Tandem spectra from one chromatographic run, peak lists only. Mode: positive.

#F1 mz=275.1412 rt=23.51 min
51.0735 : 40; 82.0660 : 815; 84.0819 : 71; 100.0767 : 60; 120.0817 : 183; 186.0350 : 40; 200.0858 : 39; 212.2689 : 40; 229.1339 : 999; 229.1548 : 52; 257.1302 : 164; 275.1407 : 83

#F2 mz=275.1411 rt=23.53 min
67.0147 : 25; 82.0660 : 623; 96.9089 : 25; 100.0767 : 64; 120.0811 : 200; 142.0530 : 27; 213.0263 : 27; 229.1339 : 999; 229.1557 : 56; 257.1284 : 120; 275.1401 : 53

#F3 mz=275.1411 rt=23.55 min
82.0660 : 641; 100.0762 : 78; 120.0812 : 147; 201.1384 : 30; 229.1339 : 999; 257.1288 : 138; 275.1393 : 58

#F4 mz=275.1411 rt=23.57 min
82.0660 : 606; 84.0817 : 41; 100.0765 : 98; 120.0812 : 161; 201.1395 : 38; 229.1338 : 999; 257.1286 : 142; 275.1394 : 77

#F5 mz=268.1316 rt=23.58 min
86.0973 : 81; 137.0350 : 204; 149.0347 : 539; 154.0617 : 63; 163.0869 : 33; 205.0975 : 999; 222.1241 : 325; 223.1076 : 30

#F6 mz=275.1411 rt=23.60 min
82.0660 : 667; 84.0816 : 36; 100.0762 : 105; 120.0812 : 185; 201.1389 : 39; 229.1339 : 999; 257.1291 : 134; 275.1389 : 64

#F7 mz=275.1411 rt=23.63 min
82.0660 : 619; 84.0817 : 43; 100.0764 : 93; 120.0811 : 194; 201.1391 : 42; 229.1339 : 999; 257.1281 : 117; 275.1386 : 80

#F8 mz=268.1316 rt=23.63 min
69.0710 : 21; 86.0973 : 76; 137.0348 : 305; 149.0347 : 518; 154.0612 : 40; 163.0870 : 36; 205.0976 : 999; 221.9064 : 32; 222.1240 : 460; 223.1080 : 40; 251.1023 : 24

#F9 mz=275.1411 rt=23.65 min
82.0660 : 665; 100.0765 : 77; 120.0812 : 206; 201.1395 : 39; 229.1338 : 999; 257.1285 : 135; 275.1394 : 52

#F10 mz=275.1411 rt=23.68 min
82.0660 : 639; 100.0764 : 97; 120.0813 : 169; 201.1386 : 22; 229.1338 : 999; 257.1289 : 124; 275.1394 : 76

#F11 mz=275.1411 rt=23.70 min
82.0660 : 700; 100.0765 : 94; 120.0810 : 190; 201.1395 : 29; 229.1338 : 999; 257.1287 : 152; 275.1419 : 58

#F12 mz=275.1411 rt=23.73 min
82.0660 : 632; 84.0818 : 38; 95.0623 : 33; 100.0769 : 69; 120.0813 : 188; 170.1760 : 35; 181.8412 : 33; 229.1339 : 999; 257.1290 : 131

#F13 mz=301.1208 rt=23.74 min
69.9913 : 48; 70.0662 : 223; 77.0263 : 53; 137.0482 : 69; 176.0710 : 69; 204.0662 : 120; 227.1174 : 459; 255.1133 : 114; 301.1184 : 999

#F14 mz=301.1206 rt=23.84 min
52.9946 : 45; 70.0665 : 288; 176.7990 : 59; 197.8838 : 54; 204.0663 : 100; 227.1193 : 508; 255.1142 : 249; 273.1248 : 67; 301.1182 : 999

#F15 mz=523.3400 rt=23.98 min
89.0606 : 999; 90.0589 : 54; 90.0641 : 315; 91.0649 : 101; 133.0867 : 615; 134.0896 : 254; 178.1165 : 59; 191.0472 : 56; 433.6867 : 62; 469.5705 : 83; 469.6921 : 67; 469.7795 : 65; 513.7004 : 66

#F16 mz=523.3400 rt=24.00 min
52.0450 : 50; 76.9692 : 57; 89.0605 : 999; 90.0638 : 293; 91.0650 : 80; 133.0863 : 538; 134.0895 : 153; 165.8167 : 71; 180.0976 : 63; 380.8229 : 69; 474.7664 : 71

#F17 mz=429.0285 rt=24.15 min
53.9060 : 38; 70.0662 : 65; 130.0500 : 105; 161.0017 : 49; 162.0222 : 999; 185.8882 : 41; 263.9789 : 82; 297.9666 : 680; 344.0733 : 47

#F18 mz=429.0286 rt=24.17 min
51.0095 : 47; 70.0663 : 72; 91.0844 : 52; 92.0856 : 55; 110.0240 : 64; 120.9958 : 64; 130.0503 : 302; 162.0220 : 999; 263.9792 : 119; 297.9664 : 834; 323.9814 : 69; 400.9408 : 76

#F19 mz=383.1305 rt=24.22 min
69.0347 : 210; 76.0225 : 276; 84.0456 : 82; 118.0324 : 393; 130.0508 : 208; 144.0486 : 189; 146.0279 : 232; 152.0708 : 395; 178.0505 : 267; 202.0869 : 251; 204.0694 : 154; 220.0970 : 999; 236.0755 : 144; 252.0707 : 201

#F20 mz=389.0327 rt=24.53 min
73.8942 : 47; 130.0501 : 100; 162.0220 : 999; 229.9779 : 96; 257.9712 : 969; 269.2834 : 62

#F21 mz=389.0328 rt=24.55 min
56.9788 : 39; 130.0505 : 194; 134.1081 : 44; 161.9776 : 42; 162.0222 : 999; 229.9771 : 77; 257.9715 : 936; 283.9880 : 98

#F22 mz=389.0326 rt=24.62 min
78.9408 : 29; 88.0403 : 62; 130.0505 : 167; 145.1126 : 40; 162.0222 : 893; 202.9455 : 43; 228.0146 : 50; 229.9759 : 136; 257.9714 : 999; 283.9875 : 168

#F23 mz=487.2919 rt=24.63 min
70.0662 : 207; 169.0352 : 51; 181.1348 : 238; 213.1231 : 117; 227.1397 : 999; 231.1528 : 97; 259.1473 : 71; 269.1611 : 371; 487.2872 : 56

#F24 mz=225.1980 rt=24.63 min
57.0709 : 166; 71.0865 : 53; 83.0864 : 36; 85.1021 : 39; 100.1127 : 369; 111.0558 : 31; 143.1180 : 56; 225.1964 : 999

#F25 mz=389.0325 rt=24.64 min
85.0206 : 48; 116.0167 : 53; 120.0113 : 58; 130.0504 : 331; 151.9491 : 51; 162.0222 : 933; 228.0149 : 50; 229.9769 : 64; 257.9713 : 999; 283.9880 : 259; 336.7819 : 62

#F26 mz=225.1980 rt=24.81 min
57.0710 : 207; 71.0864 : 68; 83.0864 : 35; 85.1020 : 45; 100.1125 : 292; 125.0971 : 28; 143.1176 : 29; 225.1964 : 999

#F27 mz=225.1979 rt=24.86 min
57.0710 : 154; 58.9815 : 22; 71.0865 : 54; 83.0867 : 34; 85.1021 : 28; 100.1128 : 392; 143.1186 : 30; 225.1963 : 999

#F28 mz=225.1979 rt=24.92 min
57.0709 : 169; 71.0865 : 124; 73.9684 : 26; 83.0864 : 47; 85.1017 : 37; 100.1128 : 346; 143.1181 : 39; 225.1962 : 999

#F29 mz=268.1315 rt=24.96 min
86.0972 : 112; 137.0346 : 215; 149.0347 : 574; 163.0503 : 64; 205.0974 : 999; 222.1236 : 295; 223.1083 : 65; 251.1015 : 47

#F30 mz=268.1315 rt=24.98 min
86.0971 : 101; 137.0348 : 254; 149.0347 : 571; 163.0508 : 64; 205.0974 : 999; 222.1239 : 314; 223.1079 : 85

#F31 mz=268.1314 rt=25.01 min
86.0974 : 96; 137.0347 : 186; 149.0348 : 533; 163.0507 : 61; 205.0974 : 999; 222.1240 : 291; 223.1084 : 70; 251.1027 : 24

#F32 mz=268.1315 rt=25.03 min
86.0974 : 110; 137.0349 : 201; 149.0348 : 587; 163.0507 : 63; 205.0975 : 999; 221.9066 : 22; 222.1239 : 298; 223.1084 : 89; 251.1021 : 24

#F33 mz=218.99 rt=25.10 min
136.9315 : 66; 154.9420 : 224; 172.9526 : 999; 190.9632 : 613; 195.9683 : 72

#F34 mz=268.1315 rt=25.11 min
69.0709 : 76; 137.0354 : 199; 149.0347 : 390; 154.0615 : 67; 163.0491 : 59; 205.0971 : 961; 221.9055 : 70; 222.1238 : 999

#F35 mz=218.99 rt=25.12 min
154.9420 : 176; 172.9525 : 999; 190.9632 : 548

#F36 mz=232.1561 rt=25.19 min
86.0973 : 999; 132.1023 : 471; 186.1490 : 225

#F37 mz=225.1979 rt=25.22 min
57.0710 : 208; 60.0392 : 31; 71.0864 : 119; 83.0864 : 36; 85.1020 : 63; 100.1128 : 304; 143.1176 : 56; 167.1335 : 33; 225.1963 : 999

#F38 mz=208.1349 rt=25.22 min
84.9605 : 139; 102.9711 : 20; 136.0759 : 37; 138.0917 : 123; 143.9975 : 38; 165.0787 : 39; 190.1225 : 39; 208.1335 : 999

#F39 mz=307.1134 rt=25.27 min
69.0346 : 68; 71.0061 : 27; 72.9714 : 27; 77.0312 : 25; 86.0608 : 38; 150.0377 : 155; 150.9709 : 28; 162.1518 : 30; 203.0400 : 119; 218.0635 : 999; 248.0345 : 31

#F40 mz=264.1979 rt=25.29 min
134.0605 : 117; 146.1638 : 29; 236.7438 : 30; 246.1860 : 198; 264.1960 : 999

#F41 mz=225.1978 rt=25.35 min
57.0709 : 185; 59.0809 : 31; 71.0865 : 57; 85.1020 : 65; 100.1129 : 343; 143.1184 : 45; 225.1963 : 999

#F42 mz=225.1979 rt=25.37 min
57.0709 : 128; 71.0865 : 137; 85.1020 : 42; 100.1129 : 270; 100.9430 : 25; 143.1183 : 32; 209.8310 : 32; 225.1962 : 999

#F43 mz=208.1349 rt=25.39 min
84.9607 : 131; 102.9709 : 25; 125.9862 : 13; 136.0753 : 27; 138.0915 : 191; 143.9969 : 73; 170.0709 : 14; 184.0967 : 27; 184.9533 : 12; 190.1229 : 59; 208.1334 : 999

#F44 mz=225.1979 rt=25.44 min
57.0710 : 175; 60.0069 : 27; 71.0865 : 122; 85.1021 : 70; 100.1130 : 363; 143.1181 : 42; 181.0776 : 49; 225.1962 : 999

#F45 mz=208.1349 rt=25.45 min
84.9605 : 333; 97.9589 : 30; 102.9710 : 57; 120.9811 : 43; 136.0761 : 34; 138.0915 : 441; 143.9970 : 191; 162.0083 : 51; 184.0968 : 63; 184.9693 : 44; 190.1232 : 67; 208.1334 : 999

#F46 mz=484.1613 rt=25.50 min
86.0609 : 999; 134.0271 : 395; 146.0287 : 65; 146.0607 : 110; 188.1079 : 331; 246.2708 : 52; 265.8994 : 48; 289.9554 : 48; 302.9437 : 53; 305.9822 : 49

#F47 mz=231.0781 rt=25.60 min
129.9942 : 28; 130.0656 : 187; 132.0815 : 34; 159.0918 : 225; 160.2051 : 31; 185.0713 : 999; 188.0717 : 53; 231.0769 : 603

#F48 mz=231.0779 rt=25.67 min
59.0606 : 20; 130.0656 : 149; 159.0919 : 203; 185.0712 : 999; 188.0713 : 49; 231.0769 : 650

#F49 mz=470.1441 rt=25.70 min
69.0345 : 83; 70.0662 : 59; 76.0228 : 223; 118.0332 : 332; 130.0505 : 111; 146.0280 : 267; 150.0374 : 999; 152.0537 : 301; 156.0662 : 213; 176.0542 : 70; 188.1084 : 81; 204.0695 : 98; 218.0643 : 365; 307.1130 : 242

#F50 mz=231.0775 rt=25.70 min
60.0684 : 22; 130.0654 : 144; 159.0917 : 218; 185.0712 : 999; 188.0707 : 54; 203.0818 : 30; 213.0654 : 32; 231.0767 : 565

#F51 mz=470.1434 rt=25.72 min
69.0342 : 118; 76.0227 : 158; 118.0326 : 458; 130.0503 : 300; 146.0272 : 287; 150.0372 : 999; 152.0535 : 344; 176.0533 : 107; 188.0386 : 169; 188.1077 : 302; 204.0694 : 130; 218.0637 : 634; 307.1123 : 156; 432.8833 : 88

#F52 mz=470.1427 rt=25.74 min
69.0344 : 63; 76.0225 : 84; 118.0327 : 133; 130.0504 : 242; 146.0272 : 249; 150.0376 : 999; 152.0533 : 116; 156.0664 : 89; 176.0535 : 62; 188.0376 : 118; 188.1077 : 77; 218.0643 : 286; 255.8062 : 65; 307.1126 : 227

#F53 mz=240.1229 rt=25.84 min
68.9307 : 38; 71.0133 : 35; 81.0710 : 44; 86.0609 : 109; 113.8824 : 53; 137.0597 : 65; 152.0711 : 176; 170.0817 : 382; 194.1183 : 80; 204.1031 : 230; 222.1128 : 999; 240.1237 : 519

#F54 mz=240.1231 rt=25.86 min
84.0819 : 62; 86.0611 : 113; 137.0600 : 163; 152.0712 : 81; 170.0815 : 348; 177.9859 : 49; 194.1182 : 224; 204.1019 : 365; 222.1127 : 999; 240.1235 : 459

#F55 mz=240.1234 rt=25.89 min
82.0661 : 55; 86.0608 : 260; 137.0599 : 87; 151.1264 : 43; 152.0710 : 176; 170.0815 : 340; 194.1181 : 188; 204.1021 : 243; 211.9041 : 53; 222.1129 : 999; 240.1228 : 601

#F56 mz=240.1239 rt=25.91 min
56.0315 : 58; 81.0707 : 87; 86.0607 : 294; 88.9363 : 56; 109.0653 : 256; 113.8800 : 54; 119.0496 : 61; 137.0602 : 249; 152.0713 : 90; 170.0815 : 380; 194.1178 : 364; 204.1026 : 365; 222.1127 : 999; 240.1227 : 517

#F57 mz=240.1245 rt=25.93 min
81.0708 : 68; 86.0609 : 416; 109.0657 : 256; 119.0498 : 61; 123.9369 : 58; 137.0599 : 340; 152.0711 : 102; 170.0818 : 153; 194.1173 : 460; 204.1026 : 387; 222.1125 : 999; 240.1235 : 345

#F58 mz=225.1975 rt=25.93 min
50.9127 : 31; 57.0709 : 118; 71.0865 : 142; 85.1020 : 29; 100.1127 : 327; 143.1180 : 36; 179.9310 : 35; 225.1963 : 999

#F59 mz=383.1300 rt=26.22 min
77.0853 : 50; 85.9547 : 45; 196.0610 : 525; 220.0967 : 999; 257.3005 : 61; 260.0741 : 225; 273.9734 : 61

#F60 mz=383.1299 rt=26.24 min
76.8820 : 57; 79.0447 : 44; 116.9050 : 46; 149.0167 : 66; 167.9896 : 56; 196.0606 : 485; 207.0507 : 62; 211.0933 : 55; 220.0969 : 999; 242.8877 : 55; 260.0740 : 112; 358.1498 : 65

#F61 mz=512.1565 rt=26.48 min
76.0226 : 274; 118.0324 : 474; 130.0503 : 321; 144.0479 : 119; 146.0278 : 238; 150.0378 : 338; 152.0528 : 681; 162.0586 : 119; 176.0535 : 308; 204.0486 : 245; 204.0696 : 300; 220.0800 : 263; 221.0747 : 999; 263.0850 : 369

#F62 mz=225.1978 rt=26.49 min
51.9891 : 26; 57.0709 : 151; 71.0864 : 48; 85.1021 : 32; 100.1128 : 383; 199.1418 : 28; 225.1964 : 999

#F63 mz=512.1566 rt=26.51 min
76.0222 : 243; 118.0326 : 520; 130.0504 : 272; 144.0483 : 143; 146.0271 : 298; 150.0375 : 287; 152.0531 : 595; 162.0215 : 110; 176.0530 : 145; 204.0485 : 284; 204.0683 : 163; 220.0802 : 266; 221.0742 : 999; 263.0849 : 340

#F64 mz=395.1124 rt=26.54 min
191.1120 : 34; 232.0793 : 999; 266.0679 : 368; 353.0976 : 52; 395.1091 : 420

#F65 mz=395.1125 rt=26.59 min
220.0788 : 47; 232.0793 : 999; 266.0669 : 457; 395.1093 : 561

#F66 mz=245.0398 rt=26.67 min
50.0413 : 36; 57.0564 : 34; 70.0662 : 40; 80.9112 : 34; 171.0553 : 93; 184.0618 : 46; 189.0503 : 54; 190.0329 : 95; 202.0319 : 93; 203.0276 : 700; 212.0585 : 261; 217.0432 : 568; 245.0382 : 999

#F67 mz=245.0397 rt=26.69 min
64.0114 : 34; 90.0088 : 28; 142.0340 : 35; 171.0560 : 147; 176.0167 : 74; 184.0627 : 103; 190.0327 : 127; 199.0453 : 31; 201.0489 : 66; 202.0326 : 162; 203.0276 : 659; 212.0591 : 213; 217.0434 : 619; 245.0380 : 999

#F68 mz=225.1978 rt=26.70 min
57.0710 : 128; 71.0865 : 55; 80.0885 : 24; 85.1020 : 35; 88.0895 : 23; 100.1127 : 325; 143.1179 : 32; 225.1963 : 999

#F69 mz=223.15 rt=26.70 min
65.0509 : 21; 82.0662 : 54; 84.8831 : 23; 131.1541 : 24; 149.0230 : 36; 167.1549 : 175; 177.1038 : 26; 195.1494 : 999; 199.9970 : 29

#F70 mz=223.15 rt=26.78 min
57.0687 : 22; 73.9544 : 24; 135.0898 : 32; 149.0237 : 54; 167.1548 : 146; 173.9258 : 27; 177.1026 : 187; 181.0632 : 31; 195.1493 : 999; 199.9968 : 31

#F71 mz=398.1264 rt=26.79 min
93.8799 : 26; 114.0557 : 107; 173.0600 : 33; 185.1807 : 24; 201.0549 : 999; 227.0345 : 53; 243.0668 : 174; 285.0759 : 573; 311.1566 : 31; 380.1134 : 160

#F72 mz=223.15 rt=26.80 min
82.0664 : 36; 85.1023 : 33; 97.9659 : 34; 149.0236 : 65; 159.0927 : 65; 177.1026 : 425; 195.1494 : 999; 199.9967 : 61

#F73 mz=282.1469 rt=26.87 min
69.0709 : 22; 151.0508 : 111; 163.0504 : 478; 181.0601 : 25; 219.1130 : 999; 265.1186 : 23

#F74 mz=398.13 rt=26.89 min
114.0554 : 138; 173.0602 : 36; 176.8316 : 29; 182.0507 : 58; 201.0548 : 999; 221.9771 : 33; 227.0357 : 57; 243.0665 : 210; 266.1065 : 255; 285.0758 : 709; 320.9893 : 29; 380.1120 : 179

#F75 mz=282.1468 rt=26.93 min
151.0504 : 176; 163.0502 : 390; 182.9888 : 36; 219.1128 : 999

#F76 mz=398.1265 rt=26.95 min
63.0089 : 26; 84.0527 : 29; 114.0554 : 62; 182.0497 : 299; 201.0546 : 701; 227.0341 : 45; 243.0659 : 150; 248.0964 : 40; 266.1071 : 999; 266.1337 : 49; 285.0757 : 599; 380.1138 : 171

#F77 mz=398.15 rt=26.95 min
150.0327 : 28; 182.0498 : 311; 201.0548 : 568; 227.0339 : 34; 238.7721 : 31; 243.0659 : 136; 248.0967 : 49; 266.1074 : 999; 285.0762 : 401; 398.1481 : 125

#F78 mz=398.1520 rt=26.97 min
114.0557 : 34; 182.0498 : 266; 201.0553 : 228; 243.0659 : 36; 248.0975 : 70; 266.1072 : 999; 285.0755 : 167; 380.1127 : 28; 398.1520 : 133

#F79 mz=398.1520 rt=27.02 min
182.0497 : 279; 201.0550 : 42; 248.0966 : 92; 266.1072 : 999; 285.0759 : 41; 398.1497 : 123

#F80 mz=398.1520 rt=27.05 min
182.0498 : 310; 248.0966 : 91; 266.1073 : 999; 398.1495 : 128

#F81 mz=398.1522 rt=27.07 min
182.0498 : 304; 248.0969 : 76; 266.1072 : 999; 398.1492 : 109

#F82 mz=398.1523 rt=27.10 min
182.0498 : 320; 248.0966 : 88; 266.1072 : 999; 398.1498 : 141

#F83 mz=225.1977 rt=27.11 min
57.0709 : 146; 71.0865 : 46; 85.1022 : 47; 100.1129 : 259; 129.9355 : 27; 143.1187 : 47; 160.9883 : 29; 225.1963 : 999

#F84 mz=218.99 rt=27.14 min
136.9315 : 52; 154.9420 : 237; 172.9525 : 999; 190.9632 : 636; 195.9662 : 55

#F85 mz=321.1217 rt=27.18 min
164.0462 : 44; 207.0522 : 528; 275.1139 : 999; 321.1204 : 305

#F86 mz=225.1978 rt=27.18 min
57.0711 : 124; 58.9647 : 24; 71.0864 : 66; 85.1022 : 43; 91.0166 : 24; 100.1128 : 291; 129.8624 : 25; 225.1965 : 999

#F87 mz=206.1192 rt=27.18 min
69.0345 : 354; 116.0529 : 74; 120.0812 : 561; 121.8481 : 20; 141.9760 : 19; 188.1075 : 140; 206.1177 : 999

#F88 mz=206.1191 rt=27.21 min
69.0345 : 334; 105.8492 : 16; 116.0531 : 33; 120.0813 : 626; 188.1071 : 198; 206.1179 : 999

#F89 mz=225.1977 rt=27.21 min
57.0710 : 108; 71.0865 : 59; 85.1018 : 46; 99.9280 : 22; 100.1128 : 336; 143.1186 : 34; 225.1962 : 999

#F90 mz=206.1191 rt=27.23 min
69.0345 : 329; 71.9611 : 11; 116.0535 : 22; 120.0812 : 553; 141.9784 : 15; 155.1436 : 12; 164.0709 : 26; 188.1073 : 189; 206.1177 : 999

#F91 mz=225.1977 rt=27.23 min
57.0710 : 133; 57.9287 : 21; 71.0865 : 116; 85.1021 : 30; 100.1128 : 216; 143.1184 : 34; 225.1963 : 999

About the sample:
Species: Streptomyces coelicolor
Mass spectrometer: Diones UltiMate 3000
Preparation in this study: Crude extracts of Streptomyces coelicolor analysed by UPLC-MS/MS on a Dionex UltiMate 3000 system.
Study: Streptomyces data August 2019
MassIVE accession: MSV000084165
